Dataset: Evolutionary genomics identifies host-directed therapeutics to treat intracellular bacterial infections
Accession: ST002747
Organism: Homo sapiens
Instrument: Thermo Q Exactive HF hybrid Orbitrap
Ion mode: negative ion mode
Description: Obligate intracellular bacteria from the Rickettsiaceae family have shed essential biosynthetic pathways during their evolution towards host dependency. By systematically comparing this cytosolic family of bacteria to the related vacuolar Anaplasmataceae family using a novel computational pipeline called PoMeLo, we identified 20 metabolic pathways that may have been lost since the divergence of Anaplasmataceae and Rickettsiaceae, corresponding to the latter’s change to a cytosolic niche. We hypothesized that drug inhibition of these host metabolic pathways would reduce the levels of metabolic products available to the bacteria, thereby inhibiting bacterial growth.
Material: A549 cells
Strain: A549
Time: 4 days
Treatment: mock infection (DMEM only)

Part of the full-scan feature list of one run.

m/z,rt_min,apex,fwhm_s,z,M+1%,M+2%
559.3478,7.93,2.0e5,8,-,-,-
695.5967,7.94,1.2e6,4,1,49,-
684.5433,7.94,1.2e6,4,1,43,14
751.6224,7.94,9.0e5,4,1,52,17
657.5246,7.94,7.9e5,4,1,49,31
719.5850,7.94,6.3e5,5,1,51,-
1035.7655,7.94,5.4e5,10,1,53,-
626.5485,7.94,3.3e5,9,1,42,-
718.6398,7.94,2.6e5,6,-,-,-
561.3043,7.94,2.5e5,13,-,-,-
931.6748,7.94,2.5e5,8,1,58,-
664.5540,7.95,7.4e5,7,1,47,-
710.5596,7.95,4.5e5,6,1,60,-
683.5409,7.95,3.4e5,4,-,-,-
996.6894,7.95,3.2e5,9,-,-,-
722.5598,7.95,2.9e5,4,1,56,-
724.6037,7.95,2.1e5,4,-,-,-
888.6709,7.96,4.1e5,7,-,-,-
899.6925,7.97,1.2e6,7,-,-,-
708.6160,7.98,9.6e5,6,-,-,-
908.6391,7.98,6.4e5,8,1,76,-
624.5959,7.98,3.3e5,5,1,52,-
894.6212,7.98,2.7e5,7,-,-,-
966.7174,7.98,2.6e5,6,-,-,-
979.7264,7.98,2.5e5,5,-,-,-
741.6369,7.98,1.9e5,5,-,-,-
761.6120,7.99,6.8e5,6,-,-,-
770.6078,7.99,4.3e5,9,1,59,-
301.7963,7.99,2.2e5,4,-,-,-
806.5983,7.99,1.3e6,6,-,-,-
900.6985,7.99,6.0e5,5,1,30,-
788.6398,7.99,4.0e5,6,-,-,-
901.7445,7.99,3.6e5,4,1,52,-
964.7082,7.99,3.2e5,5,-,-,-
641.5854,7.99,2.8e5,8,1,47,-
778.6579,7.99,2.5e5,4,-,-,-
878.6989,7.99,2.5e5,6,-,-,-
662.6103,8.00,1.7e6,5,-,-,-
882.7056,8.00,1.6e6,5,1,59,19
877.7298,8.00,6.3e5,6,-,-,-
638.6109,8.00,6.0e5,5,1,39,-
1085.7802,8.00,5.6e5,7,1,82,42
978.7241,8.00,3.6e5,6,-,-,-
738.6271,8.00,3.5e5,7,-,-,-
758.6329,8.00,2.7e5,4,-,-,-
764.6424,8.00,2.3e5,7,-,-,-
912.7698,8.00,2.3e5,5,-,-,-
889.7277,8.00,2.1e5,3,-,-,-
760.6088,8.01,1.4e6,6,-,-,-
940.7052,8.01,7.5e5,16,-,-,-
694.5737,8.01,7.2e5,6,-,-,-
770.3655,8.01,5.5e5,7,1,43,-
879.7044,8.01,5.3e5,5,-,-,-
943.7141,8.01,5.3e5,7,1,48,-
747.6263,8.01,3.8e5,7,1,62,-
940.7997,8.01,2.9e5,5,1,92,-
1354.2573,8.01,2.4e5,4,-,-,-
1341.8872,8.01,2.2e5,4,1,78,-
980.7319,8.01,2.1e5,8,-,-,-
1331.2176,8.01,2.1e5,4,1,74,-
709.2694,8.01,2.1e5,4,-,-,-
726.5444,8.01,2.1e5,5,-,-,-
868.4477,8.01,1.8e5,4,-,-,-
736.6463,8.02,4.5e5,4,1,50,-
720.6172,8.02,3.6e5,5,-,-,-
957.7288,8.02,3.4e5,6,1,72,-
1061.7810,8.02,2.6e5,15,-,-,-
968.6858,8.02,1.9e5,6,-,-,-
851.6793,8.02,1.8e5,3,-,-,-
807.6013,8.02,8.8e5,7,-,-,-
853.6521,8.02,7.2e5,13,-,-,-
786.6300,8.02,5.5e5,8,1,49,-
855.6974,8.02,4.2e5,5,-,-,-
836.6981,8.02,3.3e5,5,-,-,-
834.6401,8.02,3.0e5,6,1,51,-
895.3744,8.02,2.9e5,5,-,-,-
774.6258,8.02,2.6e5,4,1,69,-
958.7923,8.02,2.3e5,5,-,-,-
1498.2553,8.02,1.9e5,3,-,-,-
693.5722,8.03,1.5e6,8,-,-,-
690.5722,8.03,7.9e5,8,1,48,-
301.7883,8.03,7.9e5,4,-,-,-
777.3947,8.03,7.3e5,4,1,36,-
664.6090,8.03,7.0e5,4,-,-,-
1474.2568,8.03,3.8e5,5,1,103,-
772.3629,8.03,3.5e5,5,-,-,-
1020.6968,8.03,3.2e5,6,-,-,-
1448.2410,8.03,3.2e5,4,1,92,-
762.6178,8.03,3.0e5,5,-,-,-
734.6361,8.03,2.7e5,5,-,-,-
365.3425,8.03,2.6e5,6,-,-,-
882.4632,8.03,2.5e5,4,-,-,-
801.6837,8.03,2.4e5,5,-,-,-
818.4208,8.03,2.0e5,7,-,-,-
716.5854,8.03,1.8e5,8,-,-,-
742.6584,8.03,1.8e5,5,-,-,-
733.6004,8.04,3.8e5,8,-,-,-
796.6259,8.04,2.3e5,8,-,-,-
1519.3284,8.04,2.3e5,3,-,-,-
707.6774,8.04,2.1e5,3,-,-,-
